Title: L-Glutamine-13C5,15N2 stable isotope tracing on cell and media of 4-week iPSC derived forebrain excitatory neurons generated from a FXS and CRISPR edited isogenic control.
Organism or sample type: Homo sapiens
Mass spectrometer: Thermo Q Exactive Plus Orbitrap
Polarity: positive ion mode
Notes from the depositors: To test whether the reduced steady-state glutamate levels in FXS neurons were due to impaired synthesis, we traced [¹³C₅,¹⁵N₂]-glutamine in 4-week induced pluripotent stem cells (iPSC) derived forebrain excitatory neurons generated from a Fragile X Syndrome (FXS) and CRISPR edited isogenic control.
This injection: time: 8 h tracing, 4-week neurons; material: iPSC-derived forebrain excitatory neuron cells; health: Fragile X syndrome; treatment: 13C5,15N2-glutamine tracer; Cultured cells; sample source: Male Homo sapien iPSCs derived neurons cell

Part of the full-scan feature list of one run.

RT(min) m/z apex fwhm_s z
13.14 259.075 1.7e5 36 -
13.14 177.126 1.3e5 27 -
13.14 276.074 1.1e5 30 -
13.14 415.164 8.6e4 10 -
13.14 240.112 7.7e4 29 -
13.14 133.080 6.3e4 129 -
13.14 232.118 6.3e4 100 -
13.14 71.069 6.0e4 33 -
13.14 215.158 5.9e4 36 -
13.14 391.052 5.7e4 27 -
13.16 175.095 2.1e5 17 -
13.16 175.043 1.5e5 29 -
13.16 175.192 1.5e5 17 -
13.16 146.092 1.4e5 38 -
13.16 408.188 1.0e5 20 -
13.16 178.035 6.8e4 17 -
13.16 134.072 5.2e4 65 -
13.16 154.134 4.5e4 7 -
13.19 84.081 9.9e5 14 -
13.19 277.073 1.3e5 29 -
13.19 126.128 7.1e4 81 -
13.19 214.144 7.1e4 22 -
13.19 228.123 6.7e4 17 -
13.19 309.227 6.4e4 148 -
13.19 112.040 5.5e4 14 -
13.21 83.061 7.9e5 35 1
13.21 131.129 1.9e5 43 -
13.21 241.065 1.4e5 33 -
13.21 368.196 1.2e5 26 -
13.21 237.196 7.6e4 107 -
13.21 133.076 7.1e4 33 -
13.21 195.113 5.8e4 10 -
13.21 212.106 5.7e4 13 -
13.21 173.103 4.1e4 10 -
13.24 237.081 3.0e5 35 -
13.24 259.063 8.3e4 33 -
13.24 137.065 6.3e4 49 -
13.24 172.112 5.7e4 22 -
13.24 128.144 5.5e4 25 -
13.24 157.170 4.9e4 20 -
13.24 122.060 4.7e4 30 -
13.24 145.108 4.6e4 7 -
13.26 343.045 9.4e4 20 -
13.26 164.107 6.5e4 142 -
13.26 182.024 5.7e4 46 -
13.26 317.059 5.2e4 17 -
13.26 285.181 5.1e4 22 -
13.26 99.100 5.1e4 14 -
13.26 462.247 4.0e4 14 -
13.28 325.047 1.1e5 26 -
13.28 239.078 6.2e4 23 -
13.28 209.165 5.5e4 25 -
13.28 183.149 4.4e4 13 -
13.31 286.310 7.7e4 109 -
13.31 187.144 6.2e4 139 -
13.33 231.069 7.5e4 28 -
13.33 211.108 5.4e4 12 -
13.33 230.175 5.3e4 12 -
13.33 138.103 4.6e4 23 -
13.36 186.124 6.6e4 10 -
13.38 70.066 5.3e5 12 -
13.38 157.108 1.7e5 17 -
13.38 316.140 6.9e4 57 -
13.38 254.175 6.1e4 12 -
13.38 130.123 5.0e4 44 -
13.38 142.142 4.8e4 14 -
13.38 159.157 4.1e4 26 -
13.40 290.269 7.5e4 88 -
13.40 209.075 6.2e4 38 -
13.40 238.180 5.3e4 17 -
13.40 213.094 5.1e4 29 -
13.40 280.169 4.7e4 10 -
13.40 184.097 4.0e4 14 -
13.43 212.085 6.4e4 61 -
13.43 313.176 6.1e4 45 -
13.43 326.280 5.4e4 30 -
13.45 160.116 6.6e4 136 -
13.45 185.128 5.6e4 10 -
13.45 206.190 4.9e4 17 -
13.48 133.076 7.0e4 118 -
13.48 221.074 6.4e4 175 -
13.48 223.169 6.2e4 118 -
13.48 173.117 5.3e4 10 -
13.48 231.134 3.8e4 17 -
13.50 105.103 6.0e4 145 -
13.50 414.216 5.0e4 17 -
13.50 129.139 4.8e4 26 -
13.53 429.278 6.7e4 75 -
13.53 114.105 6.5e4 74 -
13.53 291.640 6.4e4 75 -
13.53 209.190 5.5e4 65 -
13.53 176.092 5.1e4 12 -
13.53 197.092 4.9e4 20 -
13.53 71.069 4.5e4 36 -
13.53 174.149 4.4e4 12 -
13.53 201.123 3.6e4 22 -
13.55 185.165 6.9e4 35 -
13.55 183.113 5.8e4 30 -
13.55 189.123 5.8e4 16 -
13.55 314.269 5.3e4 44 -
